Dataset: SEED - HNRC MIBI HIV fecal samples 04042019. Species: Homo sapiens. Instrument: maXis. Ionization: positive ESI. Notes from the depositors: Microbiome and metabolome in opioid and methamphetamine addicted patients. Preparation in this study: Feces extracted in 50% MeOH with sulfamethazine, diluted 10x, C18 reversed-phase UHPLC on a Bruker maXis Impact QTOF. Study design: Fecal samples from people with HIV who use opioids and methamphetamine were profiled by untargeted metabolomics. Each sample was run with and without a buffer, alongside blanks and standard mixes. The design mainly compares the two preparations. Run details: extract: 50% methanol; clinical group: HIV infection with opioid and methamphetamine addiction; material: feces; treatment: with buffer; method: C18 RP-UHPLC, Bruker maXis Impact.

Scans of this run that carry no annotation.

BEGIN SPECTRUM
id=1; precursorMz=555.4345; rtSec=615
MZ | Height
149.133 | 2.4
264.269 | 7.0
282.284 | 4.0
355.068 | 3.5
485.365 | 4.0
538.526 | 2.6
552.646 | 4.3
553.273 | 2.8
553.315 | 2.1
553.430 | 3.2
553.520 | 2.1
555.436 | 100.0
END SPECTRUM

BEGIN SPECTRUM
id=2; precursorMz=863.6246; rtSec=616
MZ | Height
283.262 | 2.0
284.267 | 1.2
859.665 | 0.5
863.621 | 100.0
END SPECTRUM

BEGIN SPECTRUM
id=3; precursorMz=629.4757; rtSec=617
MZ | Height
223.065 | 0.7
309.250 | 0.5
355.071 | 0.9
355.264 | 0.6
356.274 | 0.5
517.353 | 0.9
585.530 | 0.9
625.391 | 0.8
626.396 | 22.2
627.405 | 7.4
627.521 | 0.6
629.475 | 100.0
END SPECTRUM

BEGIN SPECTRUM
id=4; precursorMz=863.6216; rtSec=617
MZ | Height
283.263 | 3.0
284.267 | 1.8
863.622 | 100.0
END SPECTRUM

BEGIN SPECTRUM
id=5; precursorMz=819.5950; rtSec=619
MZ | Height
283.266 | 2.0
284.266 | 1.9
819.596 | 100.0
END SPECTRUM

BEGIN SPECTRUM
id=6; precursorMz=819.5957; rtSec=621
MZ | Height
283.261 | 1.8
284.266 | 2.3
309.285 | 0.6
485.357 | 0.6
819.595 | 100.0
END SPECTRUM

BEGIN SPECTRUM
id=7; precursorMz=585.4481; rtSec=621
MZ | Height
171.059 | 0.7
453.362 | 0.9
473.325 | 1.0
474.308 | 0.9
581.354 | 0.9
582.369 | 32.4
582.452 | 0.9
583.308 | 0.8
583.373 | 11.4
583.481 | 1.1
585.449 | 100.0
END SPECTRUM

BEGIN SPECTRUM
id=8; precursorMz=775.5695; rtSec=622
MZ | Height
283.263 | 1.1
284.266 | 0.9
772.540 | 0.7
773.041 | 1.0
775.570 | 100.0
END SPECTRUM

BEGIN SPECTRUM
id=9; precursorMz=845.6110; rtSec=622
MZ | Height
309.278 | 1.8
310.283 | 1.2
311.288 | 0.7
679.532 | 0.5
842.665 | 0.6
845.611 | 100.0
END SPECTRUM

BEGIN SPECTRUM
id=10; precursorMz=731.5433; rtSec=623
MZ | Height
284.265 | 0.9
417.239 | 0.7
419.252 | 0.5
592.521 | 0.7
670.425 | 0.5
699.492 | 0.5
729.421 | 0.8
729.546 | 0.7
729.613 | 0.6
731.544 | 100.0
END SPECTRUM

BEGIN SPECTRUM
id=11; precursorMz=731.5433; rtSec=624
MZ | Height
284.265 | 0.6
419.258 | 0.6
731.543 | 100.0
END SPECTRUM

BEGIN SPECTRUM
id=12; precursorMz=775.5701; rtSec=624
MZ | Height
283.262 | 0.6
284.266 | 0.8
309.279 | 1.1
355.069 | 0.6
371.099 | 0.5
772.536 | 3.2
773.039 | 4.1
773.446 | 0.7
773.542 | 1.4
773.612 | 0.7
775.569 | 100.0
END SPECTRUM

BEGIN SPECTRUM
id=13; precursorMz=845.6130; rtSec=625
MZ | Height
278.226 | 0.6
309.281 | 1.8
310.282 | 2.0
397.275 | 0.6
679.526 | 1.6
680.525 | 0.7
842.241 | 0.5
842.663 | 0.6
843.593 | 0.6
845.612 | 100.0
END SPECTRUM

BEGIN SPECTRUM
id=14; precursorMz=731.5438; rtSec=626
MZ | Height
283.266 | 0.5
731.544 | 100.0
END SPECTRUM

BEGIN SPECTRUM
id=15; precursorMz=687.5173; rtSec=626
MZ | Height
283.258 | 0.8
627.436 | 0.7
629.454 | 1.3
684.518 | 0.7
685.397 | 1.2
685.435 | 1.2
687.518 | 100.0
END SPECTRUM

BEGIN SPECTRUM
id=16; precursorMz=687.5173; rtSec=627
MZ | Height
687.517 | 100.0
END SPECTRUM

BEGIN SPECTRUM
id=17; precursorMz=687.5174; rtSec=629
MZ | Height
687.517 | 100.0
END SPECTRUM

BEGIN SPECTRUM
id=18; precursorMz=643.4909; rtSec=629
MZ | Height
91.054 | 0.5
135.118 | 0.7
271.137 | 0.9
284.264 | 0.7
351.230 | 0.5
355.074 | 0.6
357.276 | 0.9
358.282 | 2.1
499.366 | 0.6
500.366 | 0.8
531.372 | 0.6
605.449 | 1.5
607.475 | 0.8
608.460 | 0.8
640.488 | 0.6
641.355 | 0.6
641.499 | 1.4
643.491 | 100.0
END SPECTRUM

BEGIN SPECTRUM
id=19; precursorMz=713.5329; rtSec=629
MZ | Height
713.004 | 0.5
713.446 | 21.1
713.533 | 100.0
END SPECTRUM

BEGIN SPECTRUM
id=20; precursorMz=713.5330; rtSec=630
MZ | Height
310.284 | 0.6
713.533 | 100.0
END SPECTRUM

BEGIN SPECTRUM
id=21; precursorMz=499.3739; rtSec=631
MZ | Height
133.024 | 100.0
134.027 | 5.2
147.040 | 2.7
254.287 | 4.0
411.321 | 10.0
499.373 | 90.0
END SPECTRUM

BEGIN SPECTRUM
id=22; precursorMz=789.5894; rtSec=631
MZ | Height
187.037 | 18.7
188.041 | 1.9
205.044 | 0.8
297.281 | 1.8
298.285 | 0.6
623.549 | 2.3
624.551 | 1.2
786.590 | 0.8
787.599 | 10.8
789.585 | 100.0
END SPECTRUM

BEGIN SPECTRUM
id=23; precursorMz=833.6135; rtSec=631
MZ | Height
833.613 | 100.0
END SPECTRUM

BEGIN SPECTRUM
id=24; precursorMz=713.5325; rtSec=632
MZ | Height
713.446 | 22.5
713.532 | 100.0
END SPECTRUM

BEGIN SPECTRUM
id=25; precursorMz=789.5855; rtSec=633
MZ | Height
187.037 | 47.6
188.040 | 6.2
197.079 | 2.4
205.045 | 2.7
623.550 | 4.7
624.560 | 4.9
786.573 | 1.8
787.597 | 23.3
789.584 | 100.0
END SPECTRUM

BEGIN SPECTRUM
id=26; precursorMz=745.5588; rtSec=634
MZ | Height
93.069 | 0.6
683.491 | 0.6
742.557 | 0.5
743.540 | 1.2
745.560 | 100.0
END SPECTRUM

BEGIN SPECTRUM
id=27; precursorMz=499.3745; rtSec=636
MZ | Height
104.994 | 44.3
133.024 | 15.3
439.353 | 9.1
496.335 | 4.9
499.373 | 100.0
END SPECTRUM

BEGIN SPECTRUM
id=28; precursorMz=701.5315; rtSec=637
MZ | Height
223.068 | 0.6
323.250 | 1.2
375.281 | 0.6
419.255 | 1.1
447.364 | 1.1
499.375 | 0.5
639.527 | 0.5
699.417 | 0.6
699.520 | 1.1
699.589 | 0.6
701.533 | 100.0
END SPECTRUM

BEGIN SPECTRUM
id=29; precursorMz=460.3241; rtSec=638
MZ | Height
194.028 | 11.6
195.034 | 5.1
196.034 | 0.9
458.348 | 0.6
460.325 | 100.0
END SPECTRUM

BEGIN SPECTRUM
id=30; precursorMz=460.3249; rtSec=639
MZ | Height
194.028 | 12.2
195.034 | 5.6
196.027 | 0.9
460.325 | 100.0
END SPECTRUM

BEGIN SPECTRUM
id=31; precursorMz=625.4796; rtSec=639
MZ | Height
331.951 | 1.1
393.970 | 1.6
455.984 | 1.5
475.993 | 1.6
477.991 | 2.9
540.008 | 8.2
541.005 | 1.2
558.017 | 2.8
622.029 | 56.4
623.031 | 16.2
625.480 | 100.0
END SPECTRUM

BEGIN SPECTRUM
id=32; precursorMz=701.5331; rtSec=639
MZ | Height
224.067 | 1.4
299.061 | 1.4
323.252 | 3.1
355.072 | 1.3
356.074 | 1.1
359.036 | 0.9
375.288 | 1.2
377.299 | 2.0
419.258 | 1.6
447.358 | 1.2
563.519 | 0.9
571.506 | 1.2
639.530 | 1.2
698.403 | 1.3
698.547 | 1.0
699.575 | 1.0
699.662 | 1.2
701.532 | 100.0
END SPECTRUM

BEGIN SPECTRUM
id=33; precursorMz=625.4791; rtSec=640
MZ | Height
351.962 | 1.6
393.971 | 2.4
415.971 | 1.6
455.985 | 1.7
475.994 | 2.1
477.991 | 3.5
540.006 | 9.9
541.005 | 2.3
558.015 | 2.7
622.028 | 77.8
623.033 | 21.2
625.480 | 100.0
END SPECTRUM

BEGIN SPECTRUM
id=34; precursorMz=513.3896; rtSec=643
MZ | Height
147.040 | 100.0
148.043 | 4.7
165.048 | 2.8
256.262 | 4.2
283.264 | 2.5
411.321 | 12.1
412.317 | 2.0
513.388 | 93.1
END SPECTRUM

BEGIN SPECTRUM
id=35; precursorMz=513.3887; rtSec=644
MZ | Height
147.039 | 100.0
148.043 | 5.3
256.266 | 3.0
283.268 | 3.5
411.319 | 10.3
511.387 | 2.2
511.503 | 2.1
513.388 | 71.6
END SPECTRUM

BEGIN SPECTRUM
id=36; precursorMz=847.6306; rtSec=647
MZ | Height
311.296 | 1.4
312.300 | 1.0
395.251 | 1.2
396.256 | 1.1
679.536 | 4.5
680.535 | 1.1
682.545 | 1.3
808.007 | 1.0
845.529 | 20.2
847.628 | 100.0
END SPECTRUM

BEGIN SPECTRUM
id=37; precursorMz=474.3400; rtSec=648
MZ | Height
208.042 | 10.2
209.050 | 8.8
471.344 | 3.6
472.341 | 8.8
474.337 | 100.0
END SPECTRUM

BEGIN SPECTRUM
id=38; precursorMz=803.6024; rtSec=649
MZ | Height
311.294 | 1.0
312.300 | 0.7
801.498 | 13.8
803.602 | 100.0
END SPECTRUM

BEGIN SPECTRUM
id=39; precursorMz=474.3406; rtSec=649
MZ | Height
90.979 | 4.1
208.041 | 12.2
471.328 | 3.5
472.323 | 7.8
474.340 | 100.0
END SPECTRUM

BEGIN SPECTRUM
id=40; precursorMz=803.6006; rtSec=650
MZ | Height
311.294 | 0.6
312.301 | 0.8
801.390 | 0.8
801.496 | 21.2
801.656 | 0.6
803.600 | 100.0
END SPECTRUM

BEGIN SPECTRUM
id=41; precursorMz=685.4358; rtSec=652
MZ | Height
683.523 | 0.9
685.435 | 100.0
END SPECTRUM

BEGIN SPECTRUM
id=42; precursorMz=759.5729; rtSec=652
MZ | Height
101.072 | 7.5
312.294 | 0.6
757.471 | 23.2
759.574 | 100.0
END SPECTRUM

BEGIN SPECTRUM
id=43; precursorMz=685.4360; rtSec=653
MZ | Height
683.522 | 1.0
685.436 | 100.0
END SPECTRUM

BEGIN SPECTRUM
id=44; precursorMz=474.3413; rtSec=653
MZ | Height
208.043 | 10.9
209.050 | 5.2
210.046 | 1.0
471.332 | 0.5
474.340 | 100.0
END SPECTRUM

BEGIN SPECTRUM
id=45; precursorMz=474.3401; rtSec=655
MZ | Height
208.043 | 12.0
209.050 | 6.1
210.053 | 0.9
474.341 | 100.0
END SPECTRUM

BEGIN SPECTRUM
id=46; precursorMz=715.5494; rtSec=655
MZ | Height
713.445 | 34.7
713.590 | 0.8
715.548 | 100.0
END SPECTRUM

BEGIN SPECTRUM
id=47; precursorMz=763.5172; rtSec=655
MZ | Height
98.080 | 5.8
101.071 | 100.0
102.075 | 10.6
167.072 | 8.3
419.253 | 29.7
420.254 | 6.7
703.522 | 16.8
704.529 | 5.1
706.485 | 5.4
706.794 | 4.2
759.572 | 19.3
760.490 | 9.6
760.581 | 80.9
761.489 | 9.0
761.581 | 28.3
763.522 | 4.4
END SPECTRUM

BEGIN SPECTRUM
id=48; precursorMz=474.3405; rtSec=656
MZ | Height
208.043 | 14.4
209.050 | 6.6
210.050 | 1.0
474.340 | 100.0
END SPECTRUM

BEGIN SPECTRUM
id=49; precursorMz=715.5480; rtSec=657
MZ | Height
713.444 | 47.6
715.548 | 100.0
END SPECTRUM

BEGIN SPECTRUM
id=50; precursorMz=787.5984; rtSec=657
MZ | Height
124.086 | 3.4
187.037 | 100.0
188.040 | 14.2
205.047 | 2.9
623.554 | 7.0
624.558 | 5.0
785.587 | 4.4
787.599 | 52.0
END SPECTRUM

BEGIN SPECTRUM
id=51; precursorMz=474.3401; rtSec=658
MZ | Height
208.043 | 15.7
209.050 | 7.5
210.052 | 1.1
474.340 | 100.0
END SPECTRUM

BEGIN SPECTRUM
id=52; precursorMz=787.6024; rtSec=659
MZ | Height
187.037 | 100.0
188.040 | 9.9
189.044 | 2.6
205.045 | 3.0
623.553 | 7.8
624.555 | 5.5
785.586 | 3.1
787.599 | 48.6
END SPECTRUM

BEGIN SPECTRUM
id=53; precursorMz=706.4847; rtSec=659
MZ | Height
133.087 | 9.1
187.034 | 9.2
223.061 | 6.0
233.190 | 5.6
277.221 | 7.0
357.067 | 9.0
419.253 | 69.8
420.260 | 12.9
625.401 | 12.3
703.529 | 19.3
704.519 | 13.5
704.570 | 5.3
706.484 | 100.0
END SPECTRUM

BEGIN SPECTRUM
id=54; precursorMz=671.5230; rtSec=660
MZ | Height
669.418 | 52.2
671.523 | 100.0
END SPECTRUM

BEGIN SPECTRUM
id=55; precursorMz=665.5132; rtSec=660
MZ | Height
277.222 | 7.6
283.221 | 12.7
293.211 | 13.0
297.238 | 19.6
311.295 | 75.0
312.296 | 14.3
337.279 | 15.6
349.268 | 10.2
351.289 | 9.4
409.286 | 8.0
495.270 | 12.1
527.407 | 10.4
533.487 | 30.4
541.422 | 7.7
551.333 | 9.7
663.457 | 15.3
663.541 | 11.9
665.511 | 100.0
END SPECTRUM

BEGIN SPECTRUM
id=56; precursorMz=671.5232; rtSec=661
MZ | Height
669.419 | 94.0
671.523 | 100.0
END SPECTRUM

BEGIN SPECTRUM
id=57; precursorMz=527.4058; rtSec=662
MZ | Height
133.025 | 81.3
147.042 | 7.6
439.358 | 13.7
525.518 | 22.2
527.403 | 100.0
END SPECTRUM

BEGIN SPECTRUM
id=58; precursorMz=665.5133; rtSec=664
MZ | Height
283.223 | 21.2
297.235 | 17.7
311.251 | 9.8
325.266 | 11.0
335.252 | 11.3
351.281 | 10.4
364.287 | 9.0
381.256 | 16.7
423.309 | 12.7
527.408 | 16.8
528.409 | 9.1
533.489 | 25.7
534.490 | 9.8
541.409 | 9.5
619.516 | 14.1
663.432 | 9.0
663.465 | 10.1
665.510 | 100.0
END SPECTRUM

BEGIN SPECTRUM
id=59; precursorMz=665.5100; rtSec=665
MZ | Height
133.088 | 7.5
233.187 | 10.6
277.214 | 7.4
283.223 | 11.2
311.249 | 20.3
325.272 | 11.9
335.248 | 8.0
337.270 | 9.0
349.265 | 9.0
351.283 | 11.9
395.273 | 9.9
495.270 | 7.9
533.487 | 21.4
534.486 | 9.6
551.333 | 8.7
663.447 | 10.8
663.533 | 7.6
665.510 | 100.0
END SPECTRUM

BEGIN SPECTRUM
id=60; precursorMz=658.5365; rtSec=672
MZ | Height
276.193 | 7.8
277.198 | 5.8
294.204 | 15.3
599.528 | 4.9
655.442 | 4.6
655.493 | 5.4
658.541 | 100.0
END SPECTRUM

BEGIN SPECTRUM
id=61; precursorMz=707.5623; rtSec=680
MZ | Height
187.037 | 100.0
188.039 | 10.4
205.047 | 7.3
277.219 | 4.0
465.388 | 5.0
468.281 | 3.0
543.512 | 21.3
544.514 | 16.0
545.520 | 3.7
546.519 | 3.5
559.516 | 2.8
625.387 | 6.8
626.395 | 4.9
640.532 | 3.3
704.461 | 3.3
705.576 | 8.1
707.560 | 68.0
END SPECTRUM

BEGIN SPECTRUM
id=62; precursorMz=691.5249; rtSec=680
MZ | Height
309.238 | 10.6
311.254 | 14.0
317.174 | 7.0
323.253 | 19.2
324.249 | 9.3
363.280 | 16.3
365.301 | 13.6
377.300 | 11.5
407.271 | 17.4
409.288 | 16.0
421.288 | 7.3
465.373 | 15.8
559.504 | 39.6
560.507 | 16.7
625.394 | 8.4
626.402 | 7.7
645.519 | 9.6
691.528 | 100.0
END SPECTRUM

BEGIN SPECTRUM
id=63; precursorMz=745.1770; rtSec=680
MZ | Height
247.829 | 2.8
351.216 | 3.1
467.305 | 3.5
496.832 | 3.0
703.521 | 3.7
743.583 | 4.3
745.176 | 100.0
END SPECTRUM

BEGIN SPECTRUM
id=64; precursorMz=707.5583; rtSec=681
MZ | Height
90.978 | 5.2
187.036 | 100.0
188.040 | 13.5
343.015 | 3.7
465.368 | 4.8
543.515 | 25.3
544.512 | 18.3
625.391 | 6.8
639.543 | 7.5
640.537 | 9.7
704.473 | 4.3
705.575 | 7.1
707.556 | 60.8
END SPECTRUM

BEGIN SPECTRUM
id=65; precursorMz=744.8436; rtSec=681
MZ | Height
327.225 | 3.7
496.826 | 5.5
609.489 | 10.1
703.533 | 7.9
744.843 | 100.0
END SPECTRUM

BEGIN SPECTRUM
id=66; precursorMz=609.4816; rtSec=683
MZ | Height
327.227 | 100.0
328.235 | 20.6
381.332 | 3.1
606.502 | 3.2
609.483 | 47.0
END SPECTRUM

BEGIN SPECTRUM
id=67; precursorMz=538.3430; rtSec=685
MZ | Height
281.297 | 15.3
282.280 | 97.3
283.284 | 18.5
284.289 | 2.5
299.306 | 16.4
300.308 | 3.1
538.343 | 100.0
END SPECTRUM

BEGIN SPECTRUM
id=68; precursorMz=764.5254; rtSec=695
MZ | Height
101.072 | 4.4
761.484 | 4.3
761.534 | 5.7
761.596 | 4.4
764.522 | 100.0
END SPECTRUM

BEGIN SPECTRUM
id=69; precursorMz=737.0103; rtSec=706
MZ | Height
187.036 | 6.2
625.387 | 5.4
669.418 | 11.9
670.419 | 10.8
737.011 | 100.0
END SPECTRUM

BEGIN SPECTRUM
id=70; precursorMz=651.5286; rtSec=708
MZ | Height
287.197 | 100.0
288.200 | 11.3
409.302 | 3.7
411.321 | 8.1
581.365 | 5.3
631.506 | 3.6
651.533 | 58.9
END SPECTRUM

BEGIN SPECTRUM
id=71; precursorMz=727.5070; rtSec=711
MZ | Height
254.209 | 5.1
669.412 | 6.9
685.432 | 13.7
725.013 | 5.8
727.504 | 100.0
END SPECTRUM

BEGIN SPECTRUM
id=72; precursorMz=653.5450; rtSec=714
MZ | Height
287.198 | 92.2
288.201 | 13.8
411.326 | 6.9
474.341 | 67.8
475.345 | 20.0
651.527 | 13.2
653.548 | 100.0
END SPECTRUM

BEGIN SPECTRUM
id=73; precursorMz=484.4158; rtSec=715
MZ | Height
218.121 | 16.9
484.416 | 100.0
END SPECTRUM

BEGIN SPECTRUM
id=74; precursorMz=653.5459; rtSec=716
MZ | Height
287.197 | 59.7
288.201 | 7.6
411.318 | 7.4
412.328 | 5.1
472.365 | 3.9
474.340 | 100.0
475.344 | 28.5
651.539 | 17.7
653.546 | 92.6
END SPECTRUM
